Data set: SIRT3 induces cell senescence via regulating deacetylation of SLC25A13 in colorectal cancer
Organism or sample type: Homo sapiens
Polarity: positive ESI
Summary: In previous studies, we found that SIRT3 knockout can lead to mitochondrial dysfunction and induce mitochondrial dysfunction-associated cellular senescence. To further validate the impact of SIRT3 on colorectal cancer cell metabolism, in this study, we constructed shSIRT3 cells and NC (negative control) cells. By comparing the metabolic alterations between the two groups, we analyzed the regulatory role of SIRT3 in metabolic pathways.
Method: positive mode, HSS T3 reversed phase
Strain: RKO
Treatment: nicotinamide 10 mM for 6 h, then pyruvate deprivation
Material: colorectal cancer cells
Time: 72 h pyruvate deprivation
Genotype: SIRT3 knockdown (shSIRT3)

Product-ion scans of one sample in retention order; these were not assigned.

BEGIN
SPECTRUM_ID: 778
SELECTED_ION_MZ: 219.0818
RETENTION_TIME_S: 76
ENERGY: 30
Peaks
#1 62.982=5
#2 80.948=2
#3 82.945=100
#4 86.993=3
#5 90.977=32
#6 159.050=29
#7 177.060=15
#8 202.055=2
#9 219.082=77
END

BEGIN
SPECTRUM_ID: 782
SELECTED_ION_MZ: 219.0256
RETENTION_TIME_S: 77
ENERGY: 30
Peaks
#1 62.982=3
#2 80.948=3
#3 82.945=100
#4 90.977=32
#5 159.050=17
#6 177.060=8
END

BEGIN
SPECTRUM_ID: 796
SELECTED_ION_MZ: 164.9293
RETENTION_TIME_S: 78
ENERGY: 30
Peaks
#1 62.982=22
#2 120.003=4
#3 120.966=1
#4 121.006=4
#5 164.929=100
END

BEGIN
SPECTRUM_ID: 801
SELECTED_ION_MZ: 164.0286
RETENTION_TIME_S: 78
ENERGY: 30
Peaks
#1 62.982=58
#2 120.003=100
#3 120.966=17
#4 164.029=62
END

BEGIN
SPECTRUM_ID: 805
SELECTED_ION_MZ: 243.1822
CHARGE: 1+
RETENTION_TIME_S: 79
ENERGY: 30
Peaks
#1 104.107=100
#2 105.110=5
END

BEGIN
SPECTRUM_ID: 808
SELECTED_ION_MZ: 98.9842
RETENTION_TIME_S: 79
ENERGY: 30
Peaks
#1 55.055=1
#2 79.055=1
#3 81.070=6
#4 98.984=100
END

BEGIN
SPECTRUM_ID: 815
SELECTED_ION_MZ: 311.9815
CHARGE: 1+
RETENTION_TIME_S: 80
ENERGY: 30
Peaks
#1 164.929=100
#2 192.024=8
#3 214.005=22
#4 311.982=2
END

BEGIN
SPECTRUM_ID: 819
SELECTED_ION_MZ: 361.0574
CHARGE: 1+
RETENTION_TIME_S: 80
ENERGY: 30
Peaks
#1 214.005=100
#2 215.009=5
END

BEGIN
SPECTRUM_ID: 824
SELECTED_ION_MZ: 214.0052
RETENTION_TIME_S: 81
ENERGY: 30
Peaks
#1 62.982=1
#2 159.995=1
#3 195.995=1
#4 214.005=100
END

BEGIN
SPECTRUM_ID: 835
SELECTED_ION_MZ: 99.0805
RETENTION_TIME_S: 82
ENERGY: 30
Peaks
#1 79.055=19
#2 81.070=100
#3 99.081=21
END

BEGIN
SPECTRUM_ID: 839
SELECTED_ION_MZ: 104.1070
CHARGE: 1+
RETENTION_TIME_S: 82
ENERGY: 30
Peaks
#1 58.066=3
#2 60.081=26
#3 61.085=1
#4 104.107=100
END

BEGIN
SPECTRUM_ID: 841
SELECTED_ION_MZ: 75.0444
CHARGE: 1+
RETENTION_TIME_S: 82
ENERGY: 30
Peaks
#1 57.034=14
#2 58.029=3
#3 58.037=1
#4 58.066=3
#5 59.074=1
#6 75.044=100
END

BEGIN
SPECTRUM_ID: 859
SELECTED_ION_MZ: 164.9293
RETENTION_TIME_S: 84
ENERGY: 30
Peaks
#1 62.982=17
#2 120.080=1
#3 164.929=100
END

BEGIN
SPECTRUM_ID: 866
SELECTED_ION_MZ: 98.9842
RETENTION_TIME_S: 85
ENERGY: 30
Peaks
#1 55.055=1
#2 79.055=2
#3 81.070=9
#4 98.984=100
END

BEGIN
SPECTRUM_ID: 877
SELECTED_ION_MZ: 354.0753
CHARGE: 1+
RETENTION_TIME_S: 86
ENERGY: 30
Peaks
#1 62.982=8
#2 84.081=3
#3 104.008=8
#4 104.992=17
#5 131.045=3
#6 132.987=100
#7 144.039=3
#8 146.018=11
#9 164.929=6
#10 172.034=6
#11 176.040=4
#12 180.903=2
#13 181.060=3
#14 192.024=5
#15 193.027=3
#16 206.039=3
#17 216.023=19
#18 226.067=8
#19 244.078=42
#20 336.065=23
#21 337.068=2
#22 354.076=76
END

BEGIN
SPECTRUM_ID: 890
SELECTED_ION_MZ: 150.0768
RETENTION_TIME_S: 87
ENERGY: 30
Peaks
#1 150.057=1
#2 150.077=100
#3 150.102=1
END

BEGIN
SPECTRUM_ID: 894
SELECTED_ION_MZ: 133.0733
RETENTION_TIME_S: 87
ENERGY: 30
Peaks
#1 74.024=5
#2 74.060=2
#3 87.056=3
#4 88.022=31
#5 88.059=2
#6 90.055=57
#7 91.058=100
#8 92.059=11
#9 102.092=3
#10 115.070=3
END

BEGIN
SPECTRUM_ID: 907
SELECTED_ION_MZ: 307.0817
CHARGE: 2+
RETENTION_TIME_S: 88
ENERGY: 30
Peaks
#1 76.022=37
#2 76.040=25
#3 84.045=100
#4 130.049=99
#5 131.045=6
#6 131.053=5
#7 140.016=5
#8 144.011=6
#9 162.021=34
#10 177.032=24
#11 179.048=54
#12 209.004=5
#13 211.020=6
#14 231.042=32
#15 233.058=16
#16 235.020=15
#17 243.042=9
#18 257.076=9
#19 275.566=8
#20 288.859=6
#21 291.063=5
#22 355.072=21
END

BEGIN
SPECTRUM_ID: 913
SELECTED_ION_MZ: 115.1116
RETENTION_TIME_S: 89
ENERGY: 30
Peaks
#1 70.066=100
END

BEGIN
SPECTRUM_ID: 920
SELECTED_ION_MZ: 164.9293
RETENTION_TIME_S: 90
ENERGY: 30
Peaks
#1 62.982=17
#2 164.929=100
END

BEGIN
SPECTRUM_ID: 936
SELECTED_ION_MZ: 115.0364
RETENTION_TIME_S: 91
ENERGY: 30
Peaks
#1 70.066=100
END

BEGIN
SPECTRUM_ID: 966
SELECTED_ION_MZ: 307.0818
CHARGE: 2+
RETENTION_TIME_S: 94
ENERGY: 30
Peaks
#1 58.996=3
#2 76.022=72
#3 76.040=13
#4 84.045=60
#5 116.016=9
#6 130.049=64
#7 142.031=5
#8 144.011=11
#9 162.021=65
#10 170.026=6
#11 177.032=12
#12 179.048=100
#13 215.048=4
#14 231.042=14
#15 233.058=32
#16 235.020=7
#17 243.043=5
#18 245.058=7
#19 257.076=5
#20 275.566=3
#21 291.063=5
#22 355.073=10
END

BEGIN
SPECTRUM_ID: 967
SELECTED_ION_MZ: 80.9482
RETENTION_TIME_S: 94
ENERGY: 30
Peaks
#1 53.003=2
#2 53.039=23
#3 63.007=8
#4 65.039=2
#5 65.994=29
#6 66.047=2
#7 79.055=84
#8 80.948=100
END

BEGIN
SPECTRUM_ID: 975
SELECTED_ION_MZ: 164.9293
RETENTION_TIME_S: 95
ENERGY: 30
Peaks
#1 62.982=17
#2 120.081=1
#3 164.929=100
END

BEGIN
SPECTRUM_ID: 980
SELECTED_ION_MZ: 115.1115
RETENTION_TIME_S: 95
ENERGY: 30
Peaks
#1 70.066=100
#2 87.044=2
END

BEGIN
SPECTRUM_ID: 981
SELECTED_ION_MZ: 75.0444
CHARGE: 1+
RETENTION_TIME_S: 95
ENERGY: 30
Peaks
#1 57.034=21
#2 57.053=3
#3 58.029=6
#4 58.037=1
#5 58.066=3
#6 58.996=4
#7 75.044=100
END

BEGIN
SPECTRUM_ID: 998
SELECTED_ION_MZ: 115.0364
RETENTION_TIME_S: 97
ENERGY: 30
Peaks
#1 70.066=100
#2 87.044=3
END

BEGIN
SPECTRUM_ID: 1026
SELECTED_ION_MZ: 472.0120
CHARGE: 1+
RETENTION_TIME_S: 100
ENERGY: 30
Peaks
#1 164.929=4
#2 180.903=4
#3 340.048=3
#4 355.945=3
#5 374.035=100
#6 375.038=10
END

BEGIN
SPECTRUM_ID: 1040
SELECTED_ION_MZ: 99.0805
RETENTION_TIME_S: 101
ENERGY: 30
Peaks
#1 55.055=12
#2 79.055=17
#3 81.070=100
#4 99.081=22
END

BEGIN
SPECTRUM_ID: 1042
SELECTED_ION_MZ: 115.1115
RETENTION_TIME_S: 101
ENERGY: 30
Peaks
#1 59.050=2
#2 70.066=100
#3 87.044=3
END
